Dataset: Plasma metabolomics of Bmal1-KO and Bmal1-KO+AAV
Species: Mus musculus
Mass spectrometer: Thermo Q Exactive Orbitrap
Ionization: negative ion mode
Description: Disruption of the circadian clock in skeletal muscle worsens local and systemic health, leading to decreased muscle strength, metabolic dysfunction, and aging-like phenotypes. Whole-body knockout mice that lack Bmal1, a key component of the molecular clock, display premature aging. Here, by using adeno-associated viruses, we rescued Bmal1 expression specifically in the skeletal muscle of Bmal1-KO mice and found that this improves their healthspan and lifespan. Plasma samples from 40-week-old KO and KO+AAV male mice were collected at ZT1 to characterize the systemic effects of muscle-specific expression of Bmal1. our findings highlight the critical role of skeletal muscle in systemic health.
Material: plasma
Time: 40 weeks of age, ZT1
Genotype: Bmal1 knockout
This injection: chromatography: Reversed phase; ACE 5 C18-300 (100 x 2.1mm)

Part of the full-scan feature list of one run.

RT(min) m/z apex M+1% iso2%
7.84 237.051 7.1e5 11 -
7.84 372.093 2.2e5 - -
7.84 193.061 1.9e5 9 -
7.84 326.087 8.1e5 14 3
7.84 285.061 2.2e5 13 5
7.85 201.038 1.4e5 - -
7.85 224.999 1.1e5 - -
7.85 369.082 2.7e5 19 -
7.86 337.053 3.7e5 14 -
7.86 188.035 7.9e5 12 -
7.87 262.127 1.1e5 19 -
7.87 203.002 3.6e5 7 4
7.87 311.088 1.8e5 14 -
7.87 267.098 1.5e5 14 -
7.87 171.066 1.5e5 9 -
7.88 270.007 1.2e5 11 -
7.89 200.986 1.4e5 - -
7.90 138.056 4.2e5 8 -
7.90 182.046 1.4e5 9 -
7.90 307.093 9.6e4 17 -
7.90 221.056 1.0e5 11 -
7.91 403.196 1.1e5 21 -
7.92 237.001 5.9e5 10 -
7.92 258.983 2.1e5 10 -
7.92 467.141 1.8e5 22 -
7.93 408.090 2.5e5 18 10
7.93 313.086 1.3e5 18 -
7.93 190.996 1.2e5 - -
7.93 315.096 4.1e5 16 -
7.93 128.035 1.2e5 - -
7.94 234.040 1.0e5 15 -
7.94 382.114 1.2e5 17 -
7.95 387.165 1.3e5 22 -
7.96 326.088 2.6e5 15 -
7.96 241.119 2.0e5 14 -
7.97 180.973 3.5e5 - -
7.97 170.871 2.7e5 - -
7.97 180.899 2.7e5 - -
7.97 248.960 2.0e5 - -
7.97 136.910 1.4e5 - -
7.97 252.087 6.3e5 11 -
7.98 326.979 1.0e5 13 -
7.99 179.038 5.6e5 - -
7.99 433.113 2.9e5 25 5
7.99 391.124 2.0e5 18 -
8.00 180.899 1.6e5 - -
8.00 206.045 9.7e4 - -
8.01 189.030 1.5e5 8 30
8.01 85.065 1.3e5 - -
8.01 162.056 3.7e5 9 -
8.01 285.132 2.6e5 13 -
8.01 267.046 2.2e5 10 -
8.01 243.084 2.1e5 10 -
8.01 216.048 1.3e5 5 -
8.01 356.098 1.3e5 18 -
8.02 215.010 1.5e5 10 -
8.03 207.077 4.1e5 10 -
8.03 181.049 3.8e5 10 -
8.03 180.030 2.7e5 - -
8.03 203.092 2.4e5 9 -
8.03 273.049 2.2e5 13 -
8.03 387.165 1.3e5 20 -
8.03 321.155 1.9e5 14 -
8.03 196.061 1.0e5 - -
8.04 215.092 1.1e5 - -
8.04 160.039 5.3e5 - -
8.04 673.151 2.9e5 36 10
8.04 426.041 2.1e5 19 -
8.04 175.024 2.1e5 9 -
8.05 342.082 2.8e5 16 -
8.05 113.024 2.0e5 7 -
8.05 374.027 1.1e5 22 9
8.05 261.007 7.7e5 10 4
8.05 755.383 3.0e5 42 12
8.05 388.088 1.1e5 - -
8.05 343.994 1.0e5 - -
8.06 239.103 1.9e5 13 -
8.06 174.002 1.0e5 - -
8.06 190.928 7.5e5 4 -
8.06 146.938 7.0e5 - -
8.06 231.041 2.4e5 13 -
8.06 172.991 2.4e5 - -
8.06 160.842 2.0e5 - -
8.06 162.839 1.7e5 - -
8.06 171.066 1.5e5 10 -
8.06 180.899 1.5e5 - -
8.06 170.871 1.3e5 - -
8.06 195.051 1.1e5 - -
8.06 126.881 1.1e5 - -
8.07 245.012 3.6e5 9 4
8.07 178.977 3.5e5 - -
8.07 90.027 1.2e5 - -
8.07 157.012 4.8e5 5 -
8.07 158.082 3.1e5 7 -
8.07 260.023 1.8e5 11 -
8.07 401.156 1.4e5 21 -
8.07 201.038 1.3e5 - -
8.07 431.192 9.8e4 24 -
8.08 363.165 2.2e5 17 -
8.08 405.177 2.0e5 21 -
8.08 287.125 1.6e5 14 9
8.08 387.127 1.1e5 18 -
8.08 323.070 3.7e5 18 -
8.08 230.996 3.6e5 9 8
8.08 162.023 2.1e5 - -
8.08 176.017 2.1e5 9 -
8.09 262.091 7.3e5 16 2
8.09 218.101 1.7e5 14 -
8.09 281.053 1.3e5 14 -
8.09 429.049 9.9e4 20 -
8.10 215.082 2.6e5 13 -
8.10 359.098 1.1e5 17 -
8.11 218.996 3.8e5 8 4
8.11 231.032 1.7e5 13 -
8.11 297.004 9.5e4 - -
8.12 190.050 1.4e5 11 -
8.12 137.024 4.9e5 12 -
8.12 303.017 1.5e5 - -
8.12 263.028 3.0e5 - -
8.13 201.113 3.1e5 13 -
8.13 262.012 1.6e5 - -
8.13 308.008 2.8e5 10 -
8.13 238.006 1.8e5 - -
8.13 237.051 1.5e5 9 -
8.13 214.027 1.2e5 - -
8.13 77.039 1.2e5 - -
8.14 447.078 1.9e5 25 -
8.14 236.009 5.0e5 - -
8.14 158.119 1.7e5 - -
8.14 183.029 1.3e5 - -
8.14 314.025 5.2e5 - -
8.14 404.192 4.0e5 18 5
8.14 178.298 1.1e5 - -
8.15 261.087 5.9e5 - -
8.15 387.165 5.9e5 22 -
8.15 290.064 3.2e5 - -
8.15 261.134 1.4e5 13 -
8.15 455.068 5.5e5 21 10
8.15 423.066 9.8e4 20 -
8.16 443.166 1.5e5 22 -
8.17 157.050 2.2e5 8 -
8.17 290.013 6.7e5 9 7
8.17 358.001 1.2e5 12 9
8.17 263.139 9.5e4 16 -
8.18 170.082 4.9e5 8 -
8.18 421.136 3.2e5 21 -
8.18 167.038 3.0e5 7 5
8.18 92.983 2.8e5 - -
8.18 399.165 1.4e5 21 -
8.18 255.088 1.1e5 14 -
8.18 375.130 1.8e5 21 -
8.19 199.058 5.6e5 8 -
8.19 160.040 1.5e5 - -
8.19 261.979 1.2e5 13 -
8.20 227.128 2.7e5 13 -
8.20 431.191 1.6e5 22 -
8.20 203.002 1.6e5 11 -
8.20 327.108 1.3e5 17 -
8.20 401.181 1.0e5 20 -
8.21 230.996 1.6e5 9 -
8.21 383.098 1.6e5 20 7
8.21 195.029 1.0e5 - -
8.22 273.091 5.9e5 12 5
8.22 321.070 2.1e5 13 -
8.22 266.994 5.2e5 11 4
8.22 157.011 3.2e5 5 -
8.23 376.064 3.0e5 21 -
8.24 248.960 1.9e5 - -
8.24 415.160 1.3e5 19 -
8.24 203.128 9.9e4 9 -
8.24 330.059 9.8e4 10 -
8.24 240.085 2.9e5 9 -
8.24 243.171 2.5e5 13 -
8.24 243.080 1.3e5 - -
8.25 261.123 1.2e5 17 -
8.25 324.015 2.1e5 11 -
8.25 241.119 1.6e5 11 -
8.26 347.976 5.4e5 12 5
8.26 404.191 3.5e5 22 -
8.26 269.961 2.8e5 - -
8.26 271.958 9.7e4 - -
8.26 256.075 1.3e5 - -
8.26 514.979 1.2e5 17 -
8.27 212.324 2.0e5 - -
8.27 211.686 1.4e5 - -
8.27 261.007 4.9e5 8 -
8.27 162.839 4.6e5 - -
8.27 160.842 4.4e5 - -
8.27 132.044 3.0e5 9 -
8.27 462.967 1.8e5 - -
8.27 164.836 1.5e5 - -
8.27 311.124 1.1e5 - -
8.27 470.069 7.6e5 24 -
8.27 425.011 7.2e5 21 11
8.27 291.958 3.8e5 10 9
8.27 472.083 2.9e5 24 -
8.27 284.073 1.5e5 - -
8.27 494.064 1.2e5 32 -
8.27 80.964 1.1e5 - -
8.28 551.096 5.8e5 30 9
